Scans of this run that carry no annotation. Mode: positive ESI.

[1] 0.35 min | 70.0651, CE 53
# major [>10%]
70.065
# minor [<10%]
50.740

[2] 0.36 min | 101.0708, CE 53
# major [>10%]
58.029	60.045	91.953

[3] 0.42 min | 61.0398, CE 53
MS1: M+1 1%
# major [>10%]
61.040
# minor [<10%]
55.327	57.888	58.947

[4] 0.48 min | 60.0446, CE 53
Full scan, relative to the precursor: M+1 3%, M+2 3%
# major [>10%]
60.045	60.081

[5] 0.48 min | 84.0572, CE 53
# major [>10%]
56.050	58.084	61.080	66.882	74.097	75.003

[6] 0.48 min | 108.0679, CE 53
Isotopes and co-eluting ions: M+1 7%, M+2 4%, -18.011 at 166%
# major [>10%]
70.123	72.289	73.838	74.509	75.825

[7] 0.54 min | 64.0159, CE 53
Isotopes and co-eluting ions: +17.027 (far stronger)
# major [>10%]
61.201

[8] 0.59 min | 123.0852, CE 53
# major [>10%]
80.050	95.060	123.086
# minor [<10%]
78.034	95.069	96.045	98.001

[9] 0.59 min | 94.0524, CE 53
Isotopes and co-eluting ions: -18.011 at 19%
# major [>10%]
62.229	62.395	74.152	77.470

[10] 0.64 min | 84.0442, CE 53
# major [>10%]
56.050	84.045

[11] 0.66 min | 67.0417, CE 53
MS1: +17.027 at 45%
# major [>10%]
51.913	56.062	58.595	61.817	63.503

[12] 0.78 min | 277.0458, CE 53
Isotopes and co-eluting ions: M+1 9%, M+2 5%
# major [>10%]
71.884	76.614	95.498	117.170	139.691	151.003	170.700

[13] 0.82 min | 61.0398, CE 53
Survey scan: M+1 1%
# major [>10%]
61.040
# minor [<10%]
53.189

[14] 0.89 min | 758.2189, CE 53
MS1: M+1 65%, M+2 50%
# major [>10%]
61.011	62.990	73.047	79.021	81.001	91.058	114.074	227.023	758.223
# minor [<10%]
95.016	96.995	102.037	149.046	167.056	214.987	223.028	225.043	229.002	267.000	283.031	299.062	344.978

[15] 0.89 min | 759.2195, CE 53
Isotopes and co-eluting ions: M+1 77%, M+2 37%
# major [>10%]
61.011	62.990	73.047	79.021	91.058	114.074	227.023	759.224
# minor [<10%]
77.005	81.001	91.950	92.057	95.016	102.037	167.056	169.035	214.986	225.044	229.002	283.031	299.063	300.064

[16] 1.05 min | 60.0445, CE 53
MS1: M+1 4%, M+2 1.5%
# major [>10%]
60.045
# minor [<10%]
60.081

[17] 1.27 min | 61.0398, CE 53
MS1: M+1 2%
# major [>10%]
61.040
# minor [<10%]
52.271	53.207	53.418

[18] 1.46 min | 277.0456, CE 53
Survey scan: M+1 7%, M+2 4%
# major [>10%]
65.944	91.055	198.960	201.056

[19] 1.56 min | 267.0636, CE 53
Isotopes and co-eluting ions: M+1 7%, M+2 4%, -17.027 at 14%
# major [>10%]
61.028	70.942	91.055	98.984	126.936

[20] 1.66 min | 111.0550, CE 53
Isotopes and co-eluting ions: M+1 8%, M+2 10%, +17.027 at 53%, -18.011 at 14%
# major [>10%]
69.045	84.024	87.892	91.952	93.045	102.891	111.056

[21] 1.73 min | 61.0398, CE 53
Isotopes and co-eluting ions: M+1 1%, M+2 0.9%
# major [>10%]
61.040
# minor [<10%]
50.446	56.019

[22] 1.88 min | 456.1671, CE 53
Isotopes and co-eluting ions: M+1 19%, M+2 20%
# major [>10%]
89.039	116.063	125.016	128.062	207.058	224.084
# minor [<10%]
105.044	145.978	275.960

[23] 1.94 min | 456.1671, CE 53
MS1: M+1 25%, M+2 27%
# major [>10%]
53.962	91.951	100.003	125.016	126.019	157.148

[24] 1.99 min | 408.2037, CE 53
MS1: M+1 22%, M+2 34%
# major [>10%]
74.154	74.185	79.688	95.242	106.619	125.016	127.473	174.740	175.829	185.129	354.476

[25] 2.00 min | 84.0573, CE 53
# major [>10%]
56.050	80.915

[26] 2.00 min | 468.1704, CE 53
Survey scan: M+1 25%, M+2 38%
# major [>10%]
91.951	125.016	127.012	207.058	224.085	412.971

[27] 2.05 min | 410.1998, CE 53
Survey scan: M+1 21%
# major [>10%]
50.069	127.012	165.820	338.075

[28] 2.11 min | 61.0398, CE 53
# major [>10%]
61.040
# minor [<10%]
51.208

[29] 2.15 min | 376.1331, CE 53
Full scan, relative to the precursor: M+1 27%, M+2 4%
# major [>10%]
89.039	127.013	190.117	226.082	249.078

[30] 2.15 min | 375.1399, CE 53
# major [>10%]
58.117	62.746	74.191	80.240	84.481	86.279	86.522	107.286	125.016	126.019	211.319	339.076

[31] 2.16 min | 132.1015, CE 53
# major [>10%]
86.097

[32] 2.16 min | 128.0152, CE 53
# major [>10%]
68.050	78.047	82.066	85.076	90.042	102.047	111.055	118.843	128.015

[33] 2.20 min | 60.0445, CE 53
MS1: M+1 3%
# major [>10%]
60.045
# minor [<10%]
56.028

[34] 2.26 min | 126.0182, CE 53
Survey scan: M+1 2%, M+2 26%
# major [>10%]
78.996	90.042	91.050	100.017	126.019

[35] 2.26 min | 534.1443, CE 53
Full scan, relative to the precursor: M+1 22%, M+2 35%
# major [>10%]
116.062	125.016	128.062	207.058	224.083
# minor [<10%]
144.102	411.994

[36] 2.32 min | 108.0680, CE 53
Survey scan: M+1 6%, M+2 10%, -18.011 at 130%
# major [>10%]
51.212	59.920	60.488	65.017	70.529	75.301	85.293	98.253

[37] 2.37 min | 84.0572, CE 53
# major [>10%]
51.349	56.050	63.449	70.703	72.128	78.786

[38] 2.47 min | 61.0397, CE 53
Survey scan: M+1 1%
# major [>10%]
61.040
# minor [<10%]
50.882	53.382

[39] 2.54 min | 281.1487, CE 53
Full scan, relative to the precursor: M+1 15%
# major [>10%]
53.069	54.068	67.055	82.066	84.081	93.003	140.182	148.113	213.825	239.162	253.156	267.767

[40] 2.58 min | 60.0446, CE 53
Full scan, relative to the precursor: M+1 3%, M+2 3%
# major [>10%]
60.045
# minor [<10%]
55.613

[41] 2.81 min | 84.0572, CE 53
# major [>10%]
56.050	59.353	59.482	67.868

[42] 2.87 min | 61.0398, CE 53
# major [>10%]
61.040
# minor [<10%]
57.525

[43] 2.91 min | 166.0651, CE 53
# major [>10%]
89.039	90.047	99.000	125.016
# minor [<10%]
59.063	61.002	63.023	65.039	66.047	72.984	75.000

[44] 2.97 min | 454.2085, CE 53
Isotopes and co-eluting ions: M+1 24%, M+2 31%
# major [>10%]
67.239	67.476	71.414	103.262	106.688	108.673	125.016	173.464	391.077	424.979

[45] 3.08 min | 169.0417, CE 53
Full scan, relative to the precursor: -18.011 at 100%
# major [>10%]
89.039	90.042	91.050	100.997	102.000	127.013	128.016
# minor [<10%]
63.023	64.026	66.042	74.981	90.047	128.058	141.103	146.069

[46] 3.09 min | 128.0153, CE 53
# major [>10%]
78.047	90.042	91.050	91.948	102.000	102.047	128.016
# minor [<10%]
50.953	53.894	58.942	82.065	91.954	125.863

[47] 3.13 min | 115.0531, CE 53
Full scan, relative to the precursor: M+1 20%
# major [>10%]
89.039	91.951	115.055
# minor [<10%]
52.935	65.039	74.015	77.908	95.854	111.029

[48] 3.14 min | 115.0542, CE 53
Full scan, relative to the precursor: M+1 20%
# major [>10%]
89.039	115.054
# minor [<10%]
65.039	70.065	74.034	102.973

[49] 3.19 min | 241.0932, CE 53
# major [>10%]
127.013	128.016	129.065	166.032	182.063	210.058	223.089
# minor [<10%]
67.054	89.039	90.042	100.997	115.054	116.057	117.066	128.063	130.073	154.073	155.027	155.081	168.011	181.059	192.047

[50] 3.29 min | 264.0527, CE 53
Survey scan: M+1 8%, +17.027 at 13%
# major [>10%]
51.221	54.327	54.399	58.461	61.515	64.646	80.611	96.754	165.876	186.695	243.904

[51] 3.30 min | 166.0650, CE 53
# major [>10%]
89.039	90.047	99.000	125.016
# minor [<10%]
59.063	61.002	63.023	65.039	66.047	72.984	75.000

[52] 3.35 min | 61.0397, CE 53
# major [>10%]
61.040

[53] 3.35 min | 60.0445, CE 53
# major [>10%]
60.045	60.081

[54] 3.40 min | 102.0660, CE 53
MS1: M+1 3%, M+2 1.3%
# major [>10%]
61.040

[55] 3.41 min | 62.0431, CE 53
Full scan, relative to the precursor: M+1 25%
# major [>10%]
62.037	62.043

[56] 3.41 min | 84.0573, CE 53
# major [>10%]
55.084	56.050	61.026

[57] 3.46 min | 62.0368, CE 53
# major [>10%]
62.037	62.043

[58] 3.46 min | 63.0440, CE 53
# major [>10%]
63.044

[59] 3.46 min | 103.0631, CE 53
# major [>10%]
61.040	62.037	62.043

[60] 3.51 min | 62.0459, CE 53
# major [>10%]
62.037	62.043

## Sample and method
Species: Rattus norvegicus
Mass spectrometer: Thermo Q Exactive Orbitrap
Preparation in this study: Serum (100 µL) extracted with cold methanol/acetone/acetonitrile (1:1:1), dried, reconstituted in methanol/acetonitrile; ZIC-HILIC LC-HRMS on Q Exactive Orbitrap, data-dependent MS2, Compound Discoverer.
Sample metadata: health: chronic social isolation (depression model); dose: 15 mg/kg/day; time: 3 weeks treatment; material: serum; treatment: fluoxetine
Study: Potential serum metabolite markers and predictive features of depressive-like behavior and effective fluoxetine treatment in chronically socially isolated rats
